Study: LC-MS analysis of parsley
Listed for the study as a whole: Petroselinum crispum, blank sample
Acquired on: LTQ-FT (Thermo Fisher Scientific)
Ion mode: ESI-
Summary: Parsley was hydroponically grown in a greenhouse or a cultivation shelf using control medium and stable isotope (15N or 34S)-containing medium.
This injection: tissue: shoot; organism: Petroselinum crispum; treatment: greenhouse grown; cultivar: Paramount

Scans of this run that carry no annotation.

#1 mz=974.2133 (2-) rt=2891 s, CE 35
strong (>30%): 956.6797 625.5272 580.9825 523.3448 390.0118
medium (5-30%): 957.4212 931.4538

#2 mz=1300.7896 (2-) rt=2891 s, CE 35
strong (>30%): 606.1854 605.2087
medium (5-30%): 648.7815
weak (<5%): 1255.7371

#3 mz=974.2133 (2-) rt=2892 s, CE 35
strong (>30%): 956.9990 799.3497 625.7111
medium (5-30%): 607.4382 563.2762 445.5990

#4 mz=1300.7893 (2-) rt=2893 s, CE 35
strong (>30%): 606.1721 605.2000
medium (5-30%): 1255.8075 648.8876
weak (<5%): 1211.7487

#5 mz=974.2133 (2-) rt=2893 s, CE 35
strong (>30%): 931.2086 930.2328 619.1784 583.1938

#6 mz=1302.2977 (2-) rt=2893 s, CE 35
strong (>30%): 1284.3124 607.3037 606.1558 605.0765
medium (5-30%): 1257.5563 1212.3054 608.3959 563.5226

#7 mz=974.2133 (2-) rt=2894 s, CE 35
strong (>30%): 948.3713 607.2555

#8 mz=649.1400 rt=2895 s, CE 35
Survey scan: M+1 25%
strong (>30%): 633.3400 607.3152 532.3698 489.0962 475.4331 315.2296
medium (5-30%): 590.7908 589.9421 572.3167 488.3031 482.2173 459.4120 417.2326 323.3113

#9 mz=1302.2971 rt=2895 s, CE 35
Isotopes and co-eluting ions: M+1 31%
strong (>30%): 1256.5858 607.2360 605.1659
medium (5-30%): 1128.3606 943.0096 608.5654

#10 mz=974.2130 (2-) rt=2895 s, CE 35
strong (>30%): 885.3820 843.4894 625.3083

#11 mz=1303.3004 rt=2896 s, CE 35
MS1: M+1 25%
strong (>30%): 1140.3763 606.3835

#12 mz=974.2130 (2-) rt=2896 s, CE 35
strong (>30%): 958.6458

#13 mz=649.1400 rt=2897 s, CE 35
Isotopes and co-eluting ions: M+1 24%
strong (>30%): 609.4410 607.0519 606.4034 591.5382 399.3799

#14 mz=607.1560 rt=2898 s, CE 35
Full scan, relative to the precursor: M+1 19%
strong (>30%): 565.2354 475.2693 271.0810 270.0864 269.0898
medium (5-30%): 564.3585 547.1965 546.4255 487.2319 474.1393 473.1772 445.3243

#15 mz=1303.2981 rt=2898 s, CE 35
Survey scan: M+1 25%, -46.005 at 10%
strong (>30%): 609.3325 605.9110

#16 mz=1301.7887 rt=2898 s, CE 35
strong (>30%): 607.2635 606.1620 605.1250
medium (5-30%): 1256.8518 1256.1755 1212.2308 649.8564
weak (<5%): 473.2203

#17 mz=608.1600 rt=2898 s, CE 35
strong (>30%): 566.1964 565.1644 475.1985 271.1003 270.1262 269.0732
medium (5-30%): 563.9495 548.2513 547.2300 476.1921 474.1295 473.3048 445.2707 272.0607

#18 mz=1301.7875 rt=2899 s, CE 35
strong (>30%): 1256.5670 607.3022 606.2098 605.0972
medium (5-30%): 1212.8647
weak (<5%): 564.6055

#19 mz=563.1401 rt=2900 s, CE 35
strong (>30%): 269.0269
medium (5-30%): 431.1639

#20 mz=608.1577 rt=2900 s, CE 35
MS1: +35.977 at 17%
strong (>30%): 566.2359 565.2026 475.1423 271.0610 270.0383 269.0733
medium (5-30%): 548.2521 547.1684 476.2305 474.1676 473.0583 445.2192 311.1848 272.0865

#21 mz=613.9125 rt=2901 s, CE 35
strong (>30%): 586.5236 431.2998 413.1734 315.4059

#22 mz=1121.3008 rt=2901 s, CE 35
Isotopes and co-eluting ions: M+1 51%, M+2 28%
strong (>30%): 959.0015 648.6190

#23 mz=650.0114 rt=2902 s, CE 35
strong (>30%): 605.1863
weak (<5%): 417.4924

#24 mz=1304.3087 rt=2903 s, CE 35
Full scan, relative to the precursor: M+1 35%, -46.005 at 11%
strong (>30%): 1283.8304

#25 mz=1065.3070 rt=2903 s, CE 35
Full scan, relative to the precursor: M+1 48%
strong (>30%): 1046.0129

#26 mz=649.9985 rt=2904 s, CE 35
strong (>30%): 605.2484

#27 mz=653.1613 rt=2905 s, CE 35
strong (>30%): 611.2829 593.4008 509.3005
medium (5-30%): 635.5535 621.8991 592.0291 521.5577 492.1597 476.6512 285.2799

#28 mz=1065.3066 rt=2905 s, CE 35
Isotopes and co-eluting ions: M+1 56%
strong (>30%): 889.6125

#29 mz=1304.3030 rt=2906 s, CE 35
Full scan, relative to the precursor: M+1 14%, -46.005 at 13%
strong (>30%): 607.8341

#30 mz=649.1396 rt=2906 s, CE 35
strong (>30%): 605.4233
medium (5-30%): 619.5225

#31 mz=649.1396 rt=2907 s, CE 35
strong (>30%): 606.1600
medium (5-30%): 588.2716 459.5385
weak (<5%): 632.0652

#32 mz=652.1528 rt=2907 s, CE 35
strong (>30%): 633.2487 608.3945 607.3007 590.0302 519.3415 410.3505 357.4016 325.4047
medium (5-30%): 571.6512 500.8903 476.4305

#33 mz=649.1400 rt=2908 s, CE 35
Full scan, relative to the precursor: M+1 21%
strong (>30%): 605.1953
medium (5-30%): 631.5087

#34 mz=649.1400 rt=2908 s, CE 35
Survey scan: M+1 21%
strong (>30%): 606.2332
medium (5-30%): 632.5532 630.9756 586.9516 487.4910
weak (<5%): 473.4830 417.1171

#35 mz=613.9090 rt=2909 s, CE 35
strong (>30%): 595.1340 581.1920 577.1252 475.0974 447.1252
medium (5-30%): 550.9715 541.4799 451.5465 429.2463 389.2943

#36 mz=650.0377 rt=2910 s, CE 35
strong (>30%): 605.0753
medium (5-30%): 631.0754 613.2642 605.8305 461.9368

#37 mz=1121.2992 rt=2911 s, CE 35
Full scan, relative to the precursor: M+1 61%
strong (>30%): 1104.0642 1079.6193

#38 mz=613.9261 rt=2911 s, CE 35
strong (>30%): 595.4034
medium (5-30%): 570.2238 569.4553 553.5369 541.5757 512.3354 507.4607 493.0182 481.3699 448.2014 437.4344 430.0934 428.9959 417.1385

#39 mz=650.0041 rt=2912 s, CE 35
strong (>30%): 605.3146
medium (5-30%): 631.2311 606.3310 561.4704 518.5529 464.4802 338.1791
weak (<5%): 465.2944 457.4399

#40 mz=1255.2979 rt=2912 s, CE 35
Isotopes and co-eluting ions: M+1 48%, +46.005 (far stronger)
strong (>30%): 793.9277

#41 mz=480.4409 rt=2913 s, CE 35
strong (>30%): 465.3642 428.0225 318.3959

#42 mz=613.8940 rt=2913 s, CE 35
strong (>30%): 596.3563 595.0464 569.1194 557.1037 551.2424 481.3450 438.4680 437.1900 429.0067 401.4048 379.3031
medium (5-30%): 507.3864 419.0110 253.0881

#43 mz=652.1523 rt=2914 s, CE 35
strong (>30%): 633.7984 633.1379 622.0440 619.0873 615.6882 591.4113 524.1235 510.1431 475.2610 368.3998 327.0999 313.2803
medium (5-30%): 507.3315 473.4834

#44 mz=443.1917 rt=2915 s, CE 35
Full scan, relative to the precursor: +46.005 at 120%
strong (>30%): 269.2189 268.0947
medium (5-30%): 337.1215 311.3141 293.1287 233.0987

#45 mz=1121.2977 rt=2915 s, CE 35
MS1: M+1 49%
strong (>30%): 1103.6890
medium (5-30%): 1105.5126

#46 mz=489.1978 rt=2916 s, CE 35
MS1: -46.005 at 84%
strong (>30%): 285.1206 192.9964
medium (5-30%): 455.4747 447.1146 443.1902 429.1980 337.0054 327.1040 284.0929 255.1273 235.0258
weak (<5%): 257.0369 173.0845 160.8152

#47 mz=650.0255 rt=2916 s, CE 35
strong (>30%): 605.2567
medium (5-30%): 632.0728 615.0110 613.1453 589.2293 588.2185 524.9424 487.1036 473.1960 273.1790
weak (<5%): 619.2802

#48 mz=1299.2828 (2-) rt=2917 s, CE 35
strong (>30%): 1280.0256 1254.6367 605.4280

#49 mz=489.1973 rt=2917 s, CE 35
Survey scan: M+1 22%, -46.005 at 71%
strong (>30%): 285.1604 284.1019
medium (5-30%): 447.1599 381.0455 355.1570 337.1974 235.1098 193.0683
weak (<5%): 429.1711 425.0491 283.1948

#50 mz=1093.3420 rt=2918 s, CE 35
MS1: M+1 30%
strong (>30%): 1075.6257 1031.5720 1005.6559
medium (5-30%): 707.5149

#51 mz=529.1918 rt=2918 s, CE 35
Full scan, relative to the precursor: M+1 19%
strong (>30%): 501.1531 487.2184 425.4186 399.0332 397.0829 301.2244 193.0503
medium (5-30%): 269.2455

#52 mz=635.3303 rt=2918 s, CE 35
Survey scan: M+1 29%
strong (>30%): 593.2512 575.1414 299.1365
medium (5-30%): 593.9537 491.3721 459.1497 284.0256
weak (<5%): 599.1375 284.9641

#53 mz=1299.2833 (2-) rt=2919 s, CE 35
strong (>30%): 605.2288
medium (5-30%): 1254.6501 545.2223 431.3050

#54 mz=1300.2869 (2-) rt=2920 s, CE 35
strong (>30%): 605.1923
medium (5-30%): 606.1735

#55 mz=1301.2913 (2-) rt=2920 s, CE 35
strong (>30%): 606.2238 605.1556
medium (5-30%): 1211.6696 648.6426
weak (<5%): 649.8737

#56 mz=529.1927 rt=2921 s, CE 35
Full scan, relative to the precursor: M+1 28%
strong (>30%): 511.3538 487.1971 468.9822 397.1945
medium (5-30%): 439.2729 431.2326 408.0326 407.2570 399.4252 385.2732 311.3358 234.7923

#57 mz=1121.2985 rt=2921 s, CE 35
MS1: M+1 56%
strong (>30%): 1077.2306

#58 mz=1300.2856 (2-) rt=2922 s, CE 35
strong (>30%): 605.1997
medium (5-30%): 1210.5800 648.6366 606.1013

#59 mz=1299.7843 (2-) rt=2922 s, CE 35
strong (>30%): 605.1360

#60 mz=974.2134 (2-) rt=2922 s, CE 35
strong (>30%): 956.2639 940.6086 798.5911 797.7084 743.9808 640.1735

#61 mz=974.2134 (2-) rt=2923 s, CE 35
strong (>30%): 957.6226 956.1011 799.4842 625.5400 607.3107 367.2852
medium (5-30%): 956.9864 781.2841 770.2611

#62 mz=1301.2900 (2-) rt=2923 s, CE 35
strong (>30%): 606.1993 605.1883
medium (5-30%): 1255.5190 1211.7830 648.7528

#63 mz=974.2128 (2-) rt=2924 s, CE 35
strong (>30%): 944.8360 680.1962 601.4024 513.1812

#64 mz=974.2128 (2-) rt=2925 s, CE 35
strong (>30%): 956.4510 886.4998 793.4588
medium (5-30%): 812.4373 667.5035 513.0909

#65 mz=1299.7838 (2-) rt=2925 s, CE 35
strong (>30%): 605.1854
weak (<5%): 1210.5511

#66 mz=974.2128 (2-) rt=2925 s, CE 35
strong (>30%): 958.7936 625.3646 607.4802
medium (5-30%): 944.6080 915.3436 897.5596 843.3181 667.4548 649.1768 547.1808 517.5408 515.5272 513.2363

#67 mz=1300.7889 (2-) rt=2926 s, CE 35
strong (>30%): 606.1722 605.1930
medium (5-30%): 1211.7218 648.8418
weak (<5%): 1255.7280

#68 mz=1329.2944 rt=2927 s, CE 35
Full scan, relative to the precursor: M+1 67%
strong (>30%): 1189.4866 1174.6443 678.1851
medium (5-30%): 1280.6897 1158.5669

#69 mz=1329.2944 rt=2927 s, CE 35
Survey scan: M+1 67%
strong (>30%): 635.0743 605.3015
medium (5-30%): 1284.9072 1240.4500 678.8960 648.9559 563.3005
weak (<5%): 635.9990

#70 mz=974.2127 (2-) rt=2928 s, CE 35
strong (>30%): 957.3170 939.3924 930.9460 625.6483 617.3972 607.1072 513.0411 321.5488
medium (5-30%): 915.5334 636.5378

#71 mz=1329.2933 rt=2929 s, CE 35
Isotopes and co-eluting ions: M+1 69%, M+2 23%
strong (>30%): 1310.3729 1153.1527 1075.8109 664.2941 651.2234 635.1384

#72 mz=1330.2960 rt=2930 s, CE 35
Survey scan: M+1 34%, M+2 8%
strong (>30%): 635.1848 605.2168
medium (5-30%): 1284.4757 1240.6195 678.6537

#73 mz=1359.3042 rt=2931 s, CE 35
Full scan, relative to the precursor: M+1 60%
strong (>30%): 608.3820

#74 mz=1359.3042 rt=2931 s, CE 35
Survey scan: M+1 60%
strong (>30%): 635.1892
medium (5-30%): 678.5568 575.0079
weak (<5%): 1273.3137

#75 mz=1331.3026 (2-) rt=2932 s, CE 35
strong (>30%): 636.1978 635.1414 606.3053 605.2178
medium (5-30%): 1285.5457 1241.6001 679.9044 678.8142 649.9203 649.0209 594.2628
weak (<5%): 1311.8152

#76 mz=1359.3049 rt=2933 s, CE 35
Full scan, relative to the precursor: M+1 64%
strong (>30%): 635.4352

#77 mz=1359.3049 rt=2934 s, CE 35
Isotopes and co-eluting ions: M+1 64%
strong (>30%): 635.1248
medium (5-30%): 593.2020

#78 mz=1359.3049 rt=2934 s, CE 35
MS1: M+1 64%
strong (>30%): 636.2045 635.1380
medium (5-30%): 1315.1472 678.9241
weak (<5%): 1271.5762 593.1738

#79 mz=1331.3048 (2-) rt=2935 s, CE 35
strong (>30%): 1312.2120 1294.9860 1287.1216
medium (5-30%): 1313.3657 475.4237

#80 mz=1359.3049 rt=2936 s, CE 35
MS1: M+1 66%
strong (>30%): 636.2209 635.1870
medium (5-30%): 1317.7080 1283.7274 1271.9812 678.5800 593.3877

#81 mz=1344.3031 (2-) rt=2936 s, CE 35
strong (>30%): 1062.2549 817.5125

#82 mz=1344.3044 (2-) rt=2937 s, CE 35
strong (>30%): 1049.6110 716.6963

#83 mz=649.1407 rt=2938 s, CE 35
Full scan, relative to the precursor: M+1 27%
strong (>30%): 631.3229 630.3859 472.2430
medium (5-30%): 604.5247 589.3254 588.4793 587.2260 519.2448 517.2545 487.0317 480.0916 473.3489 311.2496 269.0948

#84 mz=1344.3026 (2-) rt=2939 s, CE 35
strong (>30%): 1345.8845

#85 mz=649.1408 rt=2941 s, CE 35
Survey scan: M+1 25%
strong (>30%): 631.1655 605.2862
medium (5-30%): 630.3395 619.0266 613.2819 607.3889 606.2341 589.4229 587.4576 569.2465 473.5279 472.1531 432.9180 299.3140

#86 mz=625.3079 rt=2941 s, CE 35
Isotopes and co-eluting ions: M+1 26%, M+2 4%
strong (>30%): 449.3585
medium (5-30%): 607.3879 563.3926

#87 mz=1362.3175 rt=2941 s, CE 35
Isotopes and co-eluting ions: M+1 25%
strong (>30%): 1326.2922 1276.2650 1017.0112 840.3515

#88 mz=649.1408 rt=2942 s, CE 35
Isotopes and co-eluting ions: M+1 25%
strong (>30%): 632.4297 631.4207 607.1473 473.3665
medium (5-30%): 640.9297 613.3724 605.2921 589.9365 525.9751 518.4200 505.0784 432.3203 341.0043 300.1541

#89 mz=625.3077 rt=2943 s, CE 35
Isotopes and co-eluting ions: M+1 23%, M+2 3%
strong (>30%): 449.3220
medium (5-30%): 607.3707 563.3919

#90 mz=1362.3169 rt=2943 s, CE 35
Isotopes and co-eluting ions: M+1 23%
strong (>30%): 1299.1812
medium (5-30%): 636.1578 634.7565

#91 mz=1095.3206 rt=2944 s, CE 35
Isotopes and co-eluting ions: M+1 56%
strong (>30%): 1077.5217 1009.5457 925.3198 467.4109
medium (5-30%): 1035.6793
